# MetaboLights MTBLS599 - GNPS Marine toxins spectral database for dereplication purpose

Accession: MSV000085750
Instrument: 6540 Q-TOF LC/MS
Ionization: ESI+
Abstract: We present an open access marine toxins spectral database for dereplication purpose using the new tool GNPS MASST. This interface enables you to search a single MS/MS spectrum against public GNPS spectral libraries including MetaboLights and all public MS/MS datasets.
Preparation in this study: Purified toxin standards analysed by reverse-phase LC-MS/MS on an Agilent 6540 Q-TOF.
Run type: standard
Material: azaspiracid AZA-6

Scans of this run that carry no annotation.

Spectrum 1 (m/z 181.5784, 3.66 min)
(62.9287,1000)
(64.9266,345)
(65.0381,76)
(67.0536,205)
(67.9338,58)
(69.0331,47)
(69.0691,98)
(70.0649,154)
(71.0488,165)
(71.9292,55)
(72.9364,46)
(73.0282,128)
(73.0634,58)
(77.0377,270)
(78.0432,47)
(79.0540,221)
(80.0520,99)
(81.0698,140)
(82.0656,56)
(83.0478,51)
(83.0849,58)
(84.0804,56)
(87.0435,168)
(89.0588,263)
(90.9767,134)
(91.0536,281)
(93.0697,121)
(95.0838,93)
(102.0890,45)
(105.0696,102)
(107.0841,75)
(109.0671,68)
(109.1001,52)
(123.0787,95)
(133.0854,85)
(133.0979,93)

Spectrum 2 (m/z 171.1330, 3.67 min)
(62.9221,1000)
(64.9202,403)
(65.0319,113)
(67.0471,157)
(69.0631,83)
(70.0578,135)
(71.0414,74)
(72.9297,75)
(73.0211,108)
(77.0301,200)
(79.0457,161)
(80.0420,86)
(81.0613,164)
(83.0408,47)
(83.0769,70)
(84.0717,68)
(87.0343,121)
(88.0673,43)
(89.0504,289)
(90.9674,59)
(91.0438,208)
(93.0601,108)
(94.0561,71)
(95.0749,96)
(99.0323,72)
(101.0492,50)
(102.0803,47)
(105.0579,93)
(107.0737,57)
(109.0559,44)
(109.0886,49)
(115.0408,72)
(121.0870,55)
(123.0692,55)
(133.0708,66)
(133.0833,42)

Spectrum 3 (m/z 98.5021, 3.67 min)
(62.9227,1000)
(64.9205,439)
(65.0321,87)
(67.0475,293)
(68.0443,61)
(69.0271,61)
(69.0621,93)
(70.0586,136)
(71.0418,110)
(71.0783,44)
(73.0212,89)
(77.0312,257)
(78.0333,47)
(79.0461,245)
(80.0445,133)
(81.0618,199)
(82.0569,44)
(83.0412,48)
(83.0767,55)
(84.0728,48)
(84.9512,55)
(87.0348,142)
(89.0508,314)
(90.9676,137)
(91.0449,230)
(93.0593,141)
(94.0576,50)
(95.0755,100)

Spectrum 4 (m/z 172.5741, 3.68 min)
(62.9286,1000)
(64.9266,463)
(65.0376,111)
(67.0542,197)
(69.0334,55)
(69.0694,59)
(70.0653,92)
(71.0490,115)
(72.9375,78)
(73.0277,163)
(73.0650,53)
(77.0384,302)
(79.0539,189)
(80.0516,74)
(81.0695,189)
(82.0651,54)
(83.0496,57)
(87.0439,149)
(89.0591,271)
(90.9762,95)
(91.0535,255)
(93.0664,123)
(95.0849,93)
(105.0682,67)
(106.0651,67)
(107.0833,73)
(109.0637,90)
(109.1004,80)
(113.0599,53)
(115.0526,68)
(119.0860,85)
(120.0803,53)
(121.1007,55)
(123.0805,59)
(133.0848,74)
(133.0979,52)

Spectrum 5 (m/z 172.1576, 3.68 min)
(62.9286,1000)
(64.9265,386)
(65.0381,83)
(67.0534,243)
(69.0699,153)
(70.0655,144)
(71.0484,106)
(71.0856,50)
(71.9298,47)
(72.9357,61)
(73.0279,149)
(77.0380,345)
(79.0535,185)
(80.0526,89)
(81.0692,150)
(83.0849,45)
(84.0799,49)
(84.9595,50)
(87.0439,101)
(89.0594,341)
(90.9757,98)
(91.0531,204)
(93.0695,100)
(94.0652,47)
(95.0845,134)
(97.0642,53)
(98.9830,57)
(105.0695,95)
(107.0834,48)
(109.0649,56)
(113.0587,60)
(115.0512,61)
(119.0842,81)
(123.0806,94)
(123.1168,61)
(133.0842,104)

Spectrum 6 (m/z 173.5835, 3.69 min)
(62.9286,1000)
(64.9263,438)
(65.0377,157)
(67.0537,225)
(69.0684,114)
(70.0658,124)
(71.0486,111)
(73.0280,89)
(73.0642,74)
(77.0383,275)
(79.0536,198)
(80.0517,52)
(81.0683,174)
(82.0643,67)
(83.0481,47)
(84.0806,60)
(84.9586,52)
(87.0440,163)
(89.0592,282)
(90.9774,90)
(91.0537,251)
(93.0689,94)
(95.0850,100)
(97.0639,71)
(98.9841,77)
(102.0655,58)
(102.0912,60)
(105.0688,97)
(107.0832,88)
(109.0647,56)
(109.0984,56)
(115.0531,49)
(119.0832,66)
(123.0793,80)
(129.0696,60)
(133.0867,98)

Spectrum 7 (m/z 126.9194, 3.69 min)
(62.9285,1000)
(64.9268,484)
(65.0383,124)
(67.0536,206)
(69.0695,95)
(70.0652,136)
(71.0481,87)
(71.0842,60)
(72.9361,50)
(73.0278,94)
(73.0639,61)
(77.0384,249)
(79.0537,192)
(80.0511,75)
(81.0689,114)
(83.0485,67)
(83.0847,66)
(84.0799,59)
(87.0432,197)
(89.0590,264)
(90.9765,76)
(91.0532,215)
(93.0681,148)
(94.0650,66)
(95.0844,105)
(98.9828,79)
(99.0431,46)
(101.0599,111)
(105.0686,121)
(107.0483,46)
(107.0837,116)
(109.1011,51)
(117.0681,50)
(119.0837,65)
(121.0984,46)
(123.0789,83)

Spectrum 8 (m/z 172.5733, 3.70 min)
(62.9286,1000)
(64.9268,411)
(65.0384,91)
(67.0535,230)
(68.0496,87)
(69.0328,55)
(69.0705,77)
(70.0645,128)
(71.0488,124)
(73.0282,123)
(73.0645,63)
(77.0383,292)
(79.0537,150)
(80.0520,77)
(81.0693,203)
(83.0485,70)
(83.0849,63)
(84.0797,79)
(87.0436,146)
(88.0743,70)
(89.0589,267)
(90.9756,81)
(91.0529,155)
(93.0685,96)
(95.0840,84)
(98.9828,52)
(102.0656,52)
(102.0904,58)
(105.0692,113)
(107.0499,50)
(107.0844,62)
(119.0851,73)
(123.0811,73)
(123.1164,56)
(133.0855,81)
(133.0984,50)

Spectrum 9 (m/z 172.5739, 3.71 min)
(62.9286,1000)
(64.9268,427)
(65.0379,101)
(67.0535,285)
(68.0497,73)
(69.0324,54)
(69.0696,171)
(70.0648,122)
(71.0476,104)
(73.0275,94)
(77.0382,258)
(79.0540,172)
(80.0507,73)
(81.0691,208)
(83.0481,55)
(84.0799,62)
(84.9590,54)
(87.0433,195)
(89.0592,323)
(90.9751,75)
(91.0541,189)
(93.0690,124)
(94.0658,69)
(95.0853,91)
(97.0644,72)
(98.9826,59)
(101.0589,69)
(105.0694,104)
(109.0666,72)
(115.0513,73)
(119.0849,54)
(120.0789,55)
(123.0795,79)
(133.0848,93)
(133.0974,61)
(159.0636,57)

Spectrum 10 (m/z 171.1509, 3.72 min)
(62.9285,1000)
(64.9267,537)
(65.0378,105)
(67.0532,201)
(69.0701,69)
(70.0647,161)
(71.0488,88)
(71.0853,54)
(72.0802,54)
(73.0278,92)
(73.0637,50)
(77.0385,295)
(79.0534,261)
(81.0696,202)
(83.0494,58)
(84.0800,93)
(84.9591,54)
(87.0441,146)
(89.0592,282)
(90.9763,76)
(91.0541,226)
(93.0686,78)
(94.0655,67)
(95.0849,83)
(98.9832,114)
(99.0427,64)
(102.0905,53)
(105.0693,113)
(107.0845,59)
(109.0990,78)
(115.0527,80)
(119.0845,74)
(121.1000,57)
(123.0794,69)
(133.0668,70)
(133.0849,118)

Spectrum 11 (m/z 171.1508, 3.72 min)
(60.0808,58)
(62.9285,1000)
(64.9268,341)
(65.0383,68)
(67.0538,178)
(69.0697,117)
(70.0647,185)
(71.0490,130)
(73.0286,139)
(73.0644,95)
(77.0384,242)
(79.0539,146)
(81.0695,158)
(83.0499,69)
(87.0431,177)
(88.0763,50)
(89.0591,282)
(90.9764,90)
(91.0535,210)
(93.0692,118)
(94.0631,52)
(95.0860,76)
(97.0643,54)
(98.9833,70)
(105.0687,121)
(106.0643,71)
(107.0488,62)
(107.0840,104)
(109.0636,82)
(109.1001,57)
(115.0545,53)
(117.0677,62)
(119.0846,81)
(121.0990,64)
(123.0806,66)
(133.0861,81)

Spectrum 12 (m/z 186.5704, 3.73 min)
(62.9287,1000)
(64.9268,368)
(65.0384,71)
(67.0533,202)
(69.0693,94)
(70.0648,128)
(71.0489,98)
(71.0851,65)
(73.0276,123)
(77.0379,264)
(79.0533,173)
(80.0526,84)
(81.0686,115)
(84.0810,60)
(85.0289,46)
(87.0435,124)
(88.0755,51)
(89.0593,265)
(90.9760,75)
(91.0530,204)
(93.0692,118)
(95.0848,103)
(97.0631,61)
(98.9834,65)
(102.0905,46)
(105.0683,108)
(107.0851,73)
(109.1002,51)
(115.0514,72)
(119.0844,59)
(121.0997,56)
(123.0788,80)
(131.0844,49)
(133.0654,62)
(133.0833,58)
(158.9623,54)

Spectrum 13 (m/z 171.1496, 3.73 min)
(62.9286,1000)
(64.9268,374)
(65.0375,71)
(67.0535,168)
(69.0695,97)
(70.0645,167)
(71.0489,108)
(73.0278,107)
(73.0647,54)
(77.0377,258)
(79.0536,159)
(80.0508,73)
(81.0685,159)
(84.0808,53)
(85.0619,48)
(87.0431,111)
(89.0590,266)
(90.9758,72)
(91.0537,180)
(93.0695,109)
(94.0646,48)
(95.0849,102)
(96.0811,48)
(98.9832,75)
(99.0433,52)
(101.0581,50)
(105.0686,120)
(106.0667,83)
(107.0845,81)
(109.0654,52)
(109.1001,48)
(119.0844,62)
(123.0815,65)
(129.0684,57)
(131.0697,49)
(133.0902,81)

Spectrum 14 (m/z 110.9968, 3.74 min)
(62.9286,1000)
(64.9270,431)
(65.0382,117)
(67.0538,237)
(68.0494,52)
(69.0689,136)
(70.0643,126)
(71.0496,74)
(71.0842,54)
(72.9364,72)
(73.0276,82)
(73.0643,72)
(77.0380,217)
(79.0537,188)
(80.0506,113)
(80.9717,55)
(81.0695,160)
(83.0500,55)
(84.0796,65)
(87.0439,145)
(88.0752,54)
(89.0596,314)
(90.9758,65)
(91.0539,239)
(93.0691,95)
(95.0848,94)
(97.0642,68)
(98.9834,74)
(103.0533,45)
(105.0683,115)
(107.0486,57)
(107.0848,53)
(109.0995,62)

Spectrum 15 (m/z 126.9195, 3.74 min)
(62.9286,1000)
(64.9269,399)
(65.0381,70)
(67.0540,205)
(69.0330,47)
(69.0697,80)
(70.0658,175)
(71.0488,85)
(71.0836,49)
(72.0808,47)
(73.0277,135)
(73.0649,70)
(77.0381,365)
(79.0540,211)
(80.0515,51)
(81.0689,138)
(83.0496,47)
(83.0848,49)
(84.0812,49)
(87.0433,132)
(88.0761,55)
(89.0594,324)
(90.9760,95)
(91.0536,275)
(92.0539,52)
(93.0698,117)
(97.0641,57)
(98.9839,68)
(101.0592,68)
(102.0654,44)
(105.0698,145)
(106.0652,71)
(107.0843,60)
(109.0993,70)
(119.0833,79)
(123.0801,89)

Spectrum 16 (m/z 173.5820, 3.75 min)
(62.9286,1000)
(64.9266,380)
(65.0382,95)
(67.0532,179)
(68.0492,53)
(69.0694,148)
(70.0644,220)
(71.0489,151)
(71.0849,67)
(72.9357,77)
(73.0281,100)
(77.0385,267)
(79.0535,287)
(80.0504,71)
(81.0688,144)
(84.0806,67)
(87.0436,155)
(88.0739,59)
(89.0585,288)
(90.9767,68)
(91.0538,228)
(93.0699,108)
(95.0845,125)
(96.0807,55)
(98.9838,80)
(99.0435,59)
(105.0679,178)
(106.0651,69)
(107.0839,63)
(115.0539,59)
(119.0841,90)
(121.0998,56)
(123.0798,116)
(123.1159,60)
(128.0599,54)
(133.0849,127)

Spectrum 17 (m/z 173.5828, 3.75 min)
(62.9287,1000)
(64.9270,433)
(65.0378,116)
(67.0533,232)
(69.0332,64)
(69.0691,121)
(70.0651,147)
(71.0491,112)
(72.9368,79)
(73.0282,97)
(73.0641,71)
(77.0381,380)
(79.0541,229)
(80.0541,97)
(81.0692,184)
(83.0850,63)
(87.0440,162)
(88.0746,60)
(89.0589,293)
(90.9760,76)
(91.0534,264)
(93.0691,103)
(94.0639,76)
(95.0844,99)
(97.0638,71)
(98.9843,76)
(103.0509,67)
(105.0690,101)
(107.0845,75)
(115.0530,76)
(117.0695,59)
(119.0861,58)
(133.0642,100)
(133.0842,93)
(133.0999,57)
(159.0651,58)

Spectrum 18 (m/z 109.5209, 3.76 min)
(62.9287,1000)
(64.9263,454)
(65.0385,117)
(67.0538,231)
(69.0686,62)
(70.0645,145)
(71.0484,158)
(71.0843,57)
(72.9369,64)
(73.0284,121)
(73.0634,57)
(77.0379,289)
(78.0455,63)
(79.0537,226)
(80.0520,85)
(80.9723,63)
(81.0697,153)
(83.0490,48)
(84.0801,76)
(84.9592,45)
(85.0636,52)
(87.0436,169)
(88.0750,76)
(89.0589,323)
(90.9762,81)
(91.0531,225)
(93.0696,134)
(94.0644,60)
(95.0853,99)
(97.0646,59)
(98.9835,116)
(99.0438,56)
(101.0588,46)
(105.0696,96)
(107.0472,45)
(107.0849,73)

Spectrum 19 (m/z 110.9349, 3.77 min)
(62.9224,1000)
(63.0165,60)
(64.9200,458)
(65.0308,101)
(67.0471,290)
(69.0615,109)
(70.0574,262)
(71.0425,133)
(71.0776,64)
(72.9292,65)
(73.0202,128)
(73.0563,52)
(77.0307,291)
(79.0459,211)
(80.0437,90)
(80.9657,77)
(81.0617,186)
(83.0409,73)
(83.0767,52)
(84.0725,73)
(87.0347,194)
(88.0654,104)
(89.0503,359)
(90.9675,81)
(91.0449,239)
(93.0603,124)
(94.0567,98)
(95.0749,112)
(97.0545,83)
(98.9742,147)
(99.0330,70)
(101.0491,47)
(105.0584,156)
(106.0565,46)
(107.0385,48)
(107.0726,72)

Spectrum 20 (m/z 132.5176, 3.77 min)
(62.9286,1000)
(64.9268,530)
(65.0384,167)
(67.0534,323)
(68.0494,53)
(69.0699,71)
(70.0643,178)
(71.0485,155)
(71.0847,65)
(72.9371,54)
(73.0284,129)
(73.0641,113)
(77.0376,300)
(79.0535,258)
(80.0506,73)
(80.9731,65)
(81.0690,222)
(83.0483,60)
(83.0847,58)
(84.0800,65)
(85.0275,61)
(87.0430,261)
(88.0751,87)
(89.0595,508)
(90.9760,105)
(91.0537,301)
(93.0684,157)
(94.0648,68)
(95.0506,58)
(95.0847,117)
(98.9835,126)
(101.0589,62)
(103.0523,55)
(105.0682,150)
(119.0847,94)
(123.0804,77)

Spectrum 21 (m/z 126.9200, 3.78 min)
(62.9287,1000)
(64.9266,441)
(65.0383,96)
(67.0538,247)
(69.0695,136)
(70.0652,176)
(71.0480,131)
(71.0860,58)
(73.0284,125)
(73.0638,80)
(77.0381,270)
(79.0535,182)
(80.0531,113)
(81.0693,156)
(84.0810,58)
(87.0441,178)
(88.0753,85)
(89.0589,340)
(90.9760,124)
(91.0543,227)
(92.0578,52)
(93.0684,127)
(94.0668,68)
(95.0849,125)
(98.9836,85)
(99.0425,68)
(102.0668,75)
(102.0895,64)
(105.0692,151)
(106.0658,71)
(107.0846,79)
(109.0655,81)
(115.0534,56)
(119.0847,64)
(121.1006,67)
(123.0804,102)

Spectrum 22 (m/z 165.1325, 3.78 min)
(62.9286,1000)
(64.9267,360)
(65.0382,106)
(67.0546,158)
(68.0506,57)
(69.0330,63)
(69.0688,86)
(70.0649,213)
(71.0481,97)
(71.0847,62)
(72.9367,87)
(73.0280,131)
(73.0648,92)
(77.0378,251)
(79.0540,153)
(81.0691,154)
(83.0484,59)
(83.0847,57)
(84.0810,67)
(87.0435,180)
(89.0590,366)
(90.9762,115)
(91.0532,178)
(93.0694,85)
(95.0852,77)
(101.0594,70)
(102.0904,75)
(105.0688,128)
(107.0491,61)
(119.0852,77)
(120.0799,73)
(123.0799,79)
(123.1154,64)
(124.0816,65)
(133.0652,92)
(133.0860,86)

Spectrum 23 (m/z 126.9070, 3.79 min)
(62.9225,1000)
(64.9204,411)
(65.0319,107)
(67.0474,229)
(68.0453,55)
(69.0259,53)
(69.0627,123)
(70.0579,160)
(71.0425,165)
(71.0778,50)
(72.9277,48)
(73.0207,141)
(73.0568,73)
(77.0307,277)
(79.0462,214)
(80.0441,76)
(81.0611,137)
(83.0424,76)
(84.0729,81)
(87.0353,156)
(89.0506,344)
(90.9674,116)
(91.0446,243)
(93.0597,131)
(94.0555,68)
(95.0751,92)
(97.0549,56)
(98.9730,92)
(105.0587,111)
(106.0547,61)
(107.0740,66)
(113.0476,60)
(115.0410,75)
(119.0731,82)
(121.0875,55)
(123.0686,101)

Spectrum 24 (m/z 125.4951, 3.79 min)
(62.9286,1000)
(64.9268,400)
(65.0382,111)
(67.0540,249)
(69.0696,154)
(70.0650,169)
(71.0491,94)
(71.0852,56)
(73.0278,133)
(73.0631,103)
(77.0381,322)
(79.0544,145)
(80.0539,79)
(81.0690,143)
(83.0489,45)
(85.0272,45)
(87.0441,112)
(89.0592,271)
(90.9758,99)
(91.0543,169)
(93.0560,47)
(93.0680,98)
(94.0660,58)
(95.0849,91)
(96.0802,56)
(97.0640,47)
(98.9840,67)
(105.0690,121)
(106.0654,53)
(107.0488,50)
(107.0840,83)
(109.0649,50)
(109.1016,96)
(115.0536,50)
(119.0838,52)
(123.0804,51)

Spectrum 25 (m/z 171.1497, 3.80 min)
(62.9286,1000)
(64.9265,429)
(65.0382,91)
(67.0536,218)
(69.0690,157)
(70.0644,190)
(71.0489,134)
(72.9358,56)
(73.0281,160)
(73.0640,69)
(77.0381,326)
(79.0538,186)
(80.0523,97)
(81.0693,185)
(83.0493,80)
(83.0861,72)
(84.0793,62)
(87.0431,194)
(88.0740,55)
(89.0596,404)
(90.9760,69)
(91.0533,210)
(93.0561,73)
(93.0679,114)
(94.0644,57)
(95.0846,158)
(98.9839,79)
(99.0442,58)
(105.0695,122)
(106.0653,55)
(109.1001,83)
(113.0592,61)
(119.0845,60)
(123.0793,82)
(133.0647,76)
(133.0843,85)

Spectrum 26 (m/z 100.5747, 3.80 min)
(60.0804,57)
(62.9286,1000)
(64.9268,336)
(65.0381,134)
(67.0535,136)
(69.0692,128)
(70.0650,180)
(71.0486,84)
(73.0281,129)
(73.0645,56)
(77.0380,244)
(79.0540,192)
(80.0511,99)
(81.0698,204)
(83.0488,46)
(84.0799,61)
(84.9590,56)
(87.0438,125)
(88.0756,47)
(89.0597,397)
(90.9756,71)
(91.0535,167)
(93.0690,85)
(94.0649,62)
(95.0842,71)
(97.0636,42)
(98.9837,83)
(99.0425,56)

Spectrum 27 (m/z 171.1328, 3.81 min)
(62.9286,1000)
(64.9265,471)
(65.0377,125)
(67.0539,217)
(69.0328,60)
(69.0686,97)
(70.0647,162)
(71.0482,94)
(73.0278,94)
(73.0635,83)
(77.0381,329)
(78.0426,57)
(79.0537,205)
(80.0524,112)
(81.0699,181)
(82.0646,53)
(83.0485,66)
(84.0798,97)
(84.9593,69)
(87.0431,199)
(89.0592,457)
(90.9755,114)
(91.0538,263)
(93.0690,179)
(94.0647,57)
(95.0848,124)
(97.0653,63)
(105.0684,120)
(107.0841,80)
(115.0522,79)
(119.0845,97)
(123.0800,89)
(123.1160,55)
(133.0625,58)
(133.0841,88)
(135.0798,52)

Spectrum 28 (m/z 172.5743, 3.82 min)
(62.9286,1000)
(64.9270,546)
(65.0383,125)
(67.0538,271)
(69.0335,100)
(69.0689,110)
(70.0653,150)
(71.0490,78)
(73.0281,163)
(77.0382,294)
(79.0532,160)
(80.0517,115)
(81.0693,184)
(83.0478,67)
(84.0825,58)
(87.0432,218)
(88.0750,72)
(89.0589,420)
(90.9764,109)
(91.0533,263)
(93.0683,112)
(95.0841,133)
(97.0637,66)
(101.0594,55)
(102.0663,58)
(105.0694,168)
(107.0859,55)
(109.0745,54)
(115.0548,58)
(119.0860,73)
(123.0785,86)
(123.1156,81)
(131.0840,75)
(133.0855,111)
(133.0996,67)
(158.9643,60)

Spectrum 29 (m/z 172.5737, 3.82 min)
(62.9284,1000)
(64.9265,407)
(65.0377,101)
(67.0537,216)
(69.0328,58)
(69.0699,93)
(70.0645,109)
(71.0487,121)
(71.0859,48)
(72.9362,47)
(73.0274,158)
(73.0643,57)
(77.0381,272)
(79.0535,136)
(80.0519,72)
(81.0697,161)
(84.0801,77)
(84.9591,66)
(87.0442,113)
(89.0587,268)
(90.9760,70)
(91.0536,264)
(93.0683,103)
(94.0649,49)
(95.0848,119)
(97.0642,73)
(98.9843,58)
(102.0679,49)
(105.0690,119)
(107.0850,91)
(109.0647,49)
(109.0999,80)
(119.0846,58)
(124.0812,55)
(131.0739,52)
(133.0864,118)

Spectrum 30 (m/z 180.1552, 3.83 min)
(62.9286,1000)
(64.9269,486)
(65.0381,68)
(67.0542,251)
(69.0335,54)
(69.0687,69)
(70.0647,137)
(71.0483,110)
(71.0850,62)
(72.9355,50)
(73.0280,103)
(77.0376,246)
(79.0534,232)
(81.0693,143)
(83.0852,49)
(84.0800,55)
(87.0435,165)
(88.0749,75)
(89.0593,327)
(90.9753,97)
(91.0533,182)
(93.0687,126)
(94.0652,91)
(95.0856,69)
(97.0646,56)
(105.0685,77)
(107.0475,54)
(107.0848,57)
(109.0651,49)
(109.1003,80)
(115.0543,73)
(119.0851,80)
(123.0791,81)
(123.1160,48)
(133.0850,106)
(139.9127,47)

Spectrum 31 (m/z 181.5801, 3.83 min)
(62.9284,1000)
(64.9267,534)
(65.0382,122)
(67.0541,227)
(69.0695,207)
(70.0643,157)
(71.0492,118)
(72.9362,65)
(73.0278,136)
(73.0637,92)
(77.0380,308)
(79.0543,173)
(80.0518,96)
(81.0690,194)
(83.0484,76)
(84.0798,85)
(87.0427,166)
(88.0747,78)
(89.0592,449)
(90.9752,142)
(91.0543,221)
(93.0665,106)
(95.0849,104)
(96.0800,87)
(97.0639,76)
(105.0696,77)
(107.0847,70)
(109.0629,66)
(109.1001,68)
(113.0596,64)
(115.0530,76)
(117.0655,64)
(119.0850,101)
(123.0803,85)
(128.0613,67)
(133.0852,81)

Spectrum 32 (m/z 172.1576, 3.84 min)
(62.9286,1000)
(64.9267,377)
(65.0379,102)
(67.0537,150)
(69.0684,76)
(70.0649,191)
(71.0492,104)
(72.9362,84)
(73.0285,105)
(73.0641,66)
(77.0380,266)
(79.0535,157)
(80.0523,86)
(81.0692,156)
(83.0506,65)
(83.0844,64)
(84.0812,65)
(87.0444,133)
(89.0591,392)
(90.9758,98)
(91.0533,218)
(93.0683,110)
(95.0848,130)
(96.0800,62)
(98.9843,59)
(101.0583,50)
(102.0659,50)
(102.0905,47)
(105.0687,144)
(107.0838,69)
(109.0998,52)
(115.0522,61)
(119.0845,97)
(120.0821,49)
(133.0848,98)
(133.0986,48)

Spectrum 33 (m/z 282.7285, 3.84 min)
(60.0806,66)
(62.9286,1000)
(64.9265,426)
(65.0381,138)
(67.0537,203)
(69.0694,82)
(70.0648,131)
(71.0478,104)
(72.9366,56)
(73.0281,148)
(77.0380,277)
(79.0540,193)
(80.0521,76)
(81.0694,171)
(83.0845,111)
(84.0804,77)
(87.0434,158)
(88.0756,65)
(89.0591,373)
(90.9764,65)
(91.0527,229)
(93.0568,59)
(93.0686,154)
(94.0656,76)
(95.0852,123)
(97.0644,70)
(99.0442,55)
(105.0684,91)
(107.0484,56)
(107.0847,62)
(109.0634,83)
(109.0995,63)
(119.0850,50)
(123.0789,97)
(123.1156,53)
(133.0862,93)

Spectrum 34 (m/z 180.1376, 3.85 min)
(62.9224,1000)
(64.9204,406)
(65.0320,86)
(67.0474,197)
(68.0422,57)
(69.0265,61)
(69.0623,112)
(70.0576,208)
(71.0413,151)
(71.0787,72)
(73.0210,111)
(73.0561,68)
(77.0307,324)
(79.0459,153)
(80.0440,86)
(81.0616,205)
(84.0724,80)
(87.0349,219)
(88.0663,96)
(89.0505,357)
(90.9672,132)
(91.0441,191)
(93.0602,135)
(95.0759,101)
(97.0545,64)
(98.9731,53)
(101.0494,53)
(105.0584,98)
(107.0736,62)
(109.0901,51)
(115.0424,77)
(119.0724,80)
(123.0671,96)
(128.0476,50)
(133.0716,129)
(133.0854,67)

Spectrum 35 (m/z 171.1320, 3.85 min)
(62.9286,1000)
(64.9267,455)
(65.0392,116)
(67.0535,173)
(69.0698,132)
(70.0650,195)
(71.0489,129)
(73.0280,113)
(73.0641,56)
(77.0380,358)
(79.0534,234)
(80.0526,84)
(81.0694,175)
(83.0485,71)
(83.0851,62)
(84.0794,69)
(87.0437,169)
(88.0748,87)
(89.0593,375)
(90.9765,103)
(91.0530,247)
(93.0683,107)
(95.0848,133)
(97.0642,92)
(98.9838,50)
(102.0660,67)
(105.0691,140)
(107.0847,74)
(109.0633,70)
(109.0733,55)
(109.1003,55)
(115.0527,67)
(119.0854,60)
(123.0814,71)
(133.0847,97)
(133.0970,58)

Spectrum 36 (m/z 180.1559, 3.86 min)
(62.9285,1000)
(64.9269,475)
(65.0383,121)
(67.0538,303)
(69.0701,105)
(70.0649,243)
(71.0490,95)
(73.0278,157)
(73.0646,87)
(77.0380,257)
(79.0533,126)
(80.0524,58)
(81.0695,166)
(83.0487,64)
(83.0859,50)
(84.0798,46)
(87.0437,190)
(89.0590,315)
(90.9758,49)
(91.0534,168)
(93.0689,100)
(94.0641,63)
(95.0851,96)
(97.0660,50)
(102.0667,54)
(105.0688,91)
(107.0844,59)
(109.0646,60)
(109.1001,77)
(115.0529,46)
(123.0795,58)
(123.1146,50)
(124.0816,63)
(128.0596,52)
(133.0846,138)
(133.0979,63)

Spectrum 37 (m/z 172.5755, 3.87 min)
(62.9286,1000)
(64.9265,422)
(65.0378,134)
(67.0540,200)
(69.0690,148)
(70.0649,229)
(71.0482,137)
(71.0851,62)
(73.0281,105)
(73.0650,109)
(77.0381,273)
(79.0539,182)
(80.0530,83)
(81.0692,149)
(83.0490,49)
(83.0847,72)
(87.0435,132)
(88.0753,49)
(89.0592,432)
(90.9771,111)
(91.0531,216)
(93.0680,158)
(94.0653,60)
(95.0844,136)
(102.0668,75)
(102.0904,67)
(105.0691,95)
(106.0676,63)
(107.0480,52)
(107.0843,64)
(109.0654,51)
(109.1005,53)
(115.0542,76)
(119.0838,86)
(123.0798,86)
(133.0851,77)

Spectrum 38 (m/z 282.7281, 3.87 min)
(60.0802,57)
(62.9287,1000)
(64.9268,466)
(65.0381,154)
(67.0534,245)
(69.0699,132)
(70.0649,199)
(71.0490,97)
(71.0850,57)
(72.9369,71)
(73.0279,172)
(73.0642,65)
(77.0384,331)
(79.0537,205)
(80.0529,103)
(81.0688,179)
(82.0638,90)
(83.0507,55)
(83.0853,80)
(84.0808,112)
(87.0438,161)
(88.0761,67)
(89.0589,376)
(90.9752,111)
(91.0541,251)
(93.0682,172)
(95.0845,65)
(97.0647,56)
(99.0437,57)
(105.0689,137)
(117.0684,56)
(119.0845,65)
(123.0794,55)
(124.0815,71)
(128.0605,63)
(133.0846,87)

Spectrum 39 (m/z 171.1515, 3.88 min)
(62.9285,1000)
(64.9266,382)
(65.0378,95)
(67.0533,227)
(68.0502,45)
(69.0333,47)
(69.0693,159)
(70.0649,280)
(71.0491,120)
(73.0274,87)
(73.0639,58)
(77.0378,233)
(79.0531,146)
(80.0539,66)
(81.0687,169)
(84.0798,48)
(87.0429,195)
(88.0750,62)
(89.0592,402)
(90.9760,54)
(91.0538,208)
(93.0567,65)
(93.0686,100)
(94.0636,70)
(95.0840,83)
(97.0644,44)
(101.0604,65)
(105.0691,70)
(106.0653,48)
(107.0499,65)
(109.0996,47)
(115.0523,46)
(121.1002,50)
(123.0792,87)
(124.0817,52)
(133.0861,131)

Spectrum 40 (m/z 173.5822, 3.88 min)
(62.9285,1000)
(64.9269,442)
(65.0385,106)
(67.0536,244)
(69.0333,86)
(69.0692,131)
(70.0650,293)
(71.0490,153)
(71.0859,76)
(72.9369,63)
(73.0282,178)
(73.0640,52)
(77.0383,256)
(79.0538,206)
(80.0524,90)
(81.0691,180)
(83.0853,78)
(84.0809,67)
(87.0431,167)
(88.0753,117)
(89.0592,466)
(90.9759,75)
(91.0538,214)
(93.0688,113)
(95.0850,121)
(101.0581,56)
(102.0894,54)
(105.0694,129)
(107.0851,77)
(113.0587,51)
(119.0842,69)
(121.1007,47)
(123.0802,67)
(123.1161,60)
(133.0854,129)
(159.0656,61)
